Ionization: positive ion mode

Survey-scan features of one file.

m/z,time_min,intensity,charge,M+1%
593.581,15.97,4.1e1,-,-
565.555,15.97,3.4e1,-,-
547.493,15.97,3.0e1,-,-
401.283,15.97,2.6e1,-,-
228.203,15.97,9.1e0,-,-
124.087,15.97,8.0e0,-,-
588.543,15.98,4.6e1,-,-
678.674,15.98,3.8e1,-,-
508.486,15.98,3.3e1,-,-
577.534,15.98,3.0e1,-,-
684.649,15.98,2.0e1,-,-
441.335,15.98,2.0e1,-,-
507.460,15.98,1.5e1,-,-
457.341,15.98,9.1e0,-,-
646.622,15.99,5.0e1,1,63
662.654,15.99,4.9e1,-,-
522.497,15.99,4.8e1,-,-
690.688,15.99,3.5e1,-,-
103.957,15.99,2.7e1,-,-
573.508,15.99,2.3e1,-,-
170.097,15.99,1.5e1,-,-
574.522,16.00,4.6e1,-,-
676.665,16.00,3.9e1,-,-
494.469,16.00,2.8e1,-,-
666.663,16.00,2.7e1,-,-
689.660,16.00,2.4e1,-,-
703.694,16.00,1.8e1,-,-
744.707,16.00,1.8e1,-,-
391.275,16.00,1.8e1,-,-
464.419,16.00,1.4e1,-,-
101.961,16.00,1.0e1,-,-
498.496,16.01,3.2e1,-,-
182.190,16.01,2.9e1,-,-
667.678,16.01,2.2e1,-,-
415.308,16.01,1.9e1,-,-
648.630,16.02,5.1e1,-,-
602.567,16.02,4.7e1,1,61
526.537,16.02,4.1e1,-,-
553.552,16.02,3.5e1,-,-
567.571,16.02,3.8e1,-,-
635.622,16.02,3.6e1,-,-
628.575,16.02,3.4e1,-,-
583.597,16.02,3.3e1,-,-
625.642,16.02,2.6e1,-,-
679.667,16.02,2.4e1,-,-
509.486,16.02,2.1e1,-,-
102.126,16.02,1.9e1,-,-
102.094,16.02,1.2e1,-,-
539.530,16.03,3.8e1,-,-
688.661,16.03,3.6e1,-,-
586.526,16.03,2.4e1,-,-
149.023,16.03,1.7e1,-,-
503.432,16.03,1.4e1,-,-
639.542,16.03,9.4e0,-,-
674.653,16.04,3.6e1,-,-
587.533,16.04,2.7e1,-,-
718.713,16.04,1.6e1,-,-
113.963,16.04,1.1e1,-,-
178.984,16.04,8.1e0,-,-
658.613,16.05,3.3e1,-,-
535.491,16.05,3.0e1,-,-
617.579,16.05,2.6e1,-,-
102.129,16.05,1.7e1,-,-
717.692,16.05,1.4e1,-,-
624.636,16.06,5.1e1,-,-
510.497,16.06,4.5e1,-,-
406.325,16.06,4.2e1,-,-
611.620,16.06,3.3e1,-,-
341.269,16.06,2.0e1,-,-
527.530,16.06,1.6e1,-,-
726.681,16.06,1.6e1,-,-
452.397,16.06,1.4e1,-,-
182.961,16.07,4.9e1,-,-
609.613,16.07,3.5e1,-,-
561.515,16.07,3.0e1,-,-
692.708,16.07,2.7e1,-,-
707.479,16.07,1.0e1,-,-
551.530,16.08,3.7e1,-,-
548.520,16.08,3.7e1,-,-
692.675,16.08,3.0e1,-,-
627.561,16.08,2.1e1,-,-
712.666,16.08,2.0e1,-,-
746.754,16.08,1.1e1,-,-
588.542,16.08,4.5e1,-,-
560.504,16.08,3.5e1,-,-
637.636,16.08,3.2e1,-,-
492.456,16.08,1.6e1,-,-
730.699,16.08,1.3e1,-,-
286.906,16.08,1.0e1,-,-
614.547,16.09,4.3e1,-,-
605.575,16.09,3.9e1,-,-
563.538,16.09,3.8e1,-,-
597.619,16.09,2.5e1,-,-
647.613,16.09,2.4e1,-,-
136.023,16.09,2.0e1,-,-
102.073,16.09,1.6e1,-,-
341.257,16.09,1.5e1,-,-
493.449,16.09,1.1e1,-,-
593.586,16.10,4.2e1,-,-
607.594,16.10,4.1e1,-,-
406.330,16.10,3.8e1,-,-
694.693,16.10,2.3e1,-,-
600.532,16.11,3.8e1,-,-
453.785,16.11,2.6e1,-,-
700.666,16.11,2.5e1,-,-
103.961,16.11,2.2e1,-,-
443.335,16.11,2.1e1,-,-
714.679,16.11,2.0e1,-,-
662.646,16.12,4.9e1,-,-
223.989,16.12,3.7e1,-,-
546.495,16.12,3.5e1,-,-
575.531,16.12,2.9e1,-,-
589.552,16.12,2.7e1,-,-
413.274,16.12,2.7e1,-,-
498.507,16.12,2.7e1,-,-
519.468,16.12,2.4e1,-,-
473.343,16.12,1.5e1,-,-
535.495,16.13,2.8e1,-,-
677.673,16.13,2.8e1,-,-
313.238,16.13,2.8e1,-,-
357.265,16.13,2.3e1,-,-
673.649,16.13,2.0e1,-,-
668.596,16.13,1.8e1,-,-
660.634,16.13,4.1e1,-,-
686.654,16.13,3.1e1,-,-
532.462,16.13,2.5e1,-,-
732.712,16.13,1.1e1,-,-
661.628,16.14,3.6e1,-,-
558.492,16.14,2.9e1,-,-
706.708,16.14,2.5e1,-,-
273.170,16.14,1.6e1,-,-
726.653,16.14,1.5e1,-,-
531.472,16.14,1.5e1,-,-
646.634,16.15,5.1e1,-,-
674.651,16.15,4.3e1,-,-
619.596,16.15,3.5e1,-,-
556.561,16.15,2.8e1,-,-
704.692,16.15,2.4e1,-,-
511.495,16.15,2.2e1,-,-
497.482,16.15,1.5e1,-,-
522.498,16.16,4.5e1,-,-
111.520,16.16,3.9e1,-,-
614.559,16.16,3.6e1,-,-
637.627,16.16,3.0e1,-,-
649.642,16.16,2.7e1,-,-
702.696,16.16,2.3e1,-,-
511.507,16.16,2.2e1,-,-
284.300,16.16,2.0e1,-,-
650.660,16.17,4.8e1,-,-
574.528,16.17,4.5e1,-,-
406.325,16.17,3.6e1,-,-
617.571,16.17,2.6e1,-,-
584.500,16.17,2.2e1,-,-
327.264,16.17,1.4e1,-,-
734.743,16.17,1.2e1,-,-
652.665,16.18,4.6e1,-,-
593.579,16.18,4.6e1,-,-
526.522,16.18,4.3e1,-,-
572.505,16.18,3.7e1,-,-
357.259,16.18,3.5e1,-,-
690.692,16.18,3.1e1,-,-
670.618,16.18,2.7e1,-,-
573.515,16.18,2.5e1,-,-
716.707,16.18,2.3e1,-,-
557.584,16.18,1.3e1,-,-
630.596,16.19,5.2e1,-,-
182.964,16.19,4.5e1,-,-
563.521,16.19,4.1e1,-,-
651.641,16.19,3.0e1,-,-
645.607,16.19,2.5e1,-,-
498.488,16.19,2.5e1,-,-
665.676,16.19,2.1e1,-,-
659.636,16.19,2.0e1,-,-
453.778,16.19,1.8e1,-,-
124.086,16.19,1.0e1,-,-
565.546,16.19,3.6e1,-,-
676.658,16.19,3.5e1,-,-
642.603,16.19,3.1e1,-,-
698.660,16.19,2.2e1,-,-
499.507,16.19,2.0e1,-,-
544.469,16.19,1.8e1,-,-
928.246,16.19,1.0e1,-,-
510.499,16.20,4.1e1,-,-
575.520,16.20,3.8e1,-,-
546.501,16.20,3.4e1,-,-
591.565,16.20,3.3e1,-,-
689.662,16.20,2.9e1,-,-
702.686,16.20,2.5e1,-,-
528.541,16.20,1.6e1,-,-
518.471,16.20,1.6e1,-,-
671.651,16.20,1.5e1,-,-
483.454,16.20,1.5e1,-,-
427.317,16.20,1.3e1,-,-
536.511,16.21,4.8e1,-,-
635.626,16.21,4.1e1,-,-
658.627,16.21,4.0e1,-,-
512.512,16.21,3.4e1,-,-
401.287,16.21,3.2e1,-,-
385.291,16.21,3.2e1,-,-
692.692,16.21,2.6e1,-,-
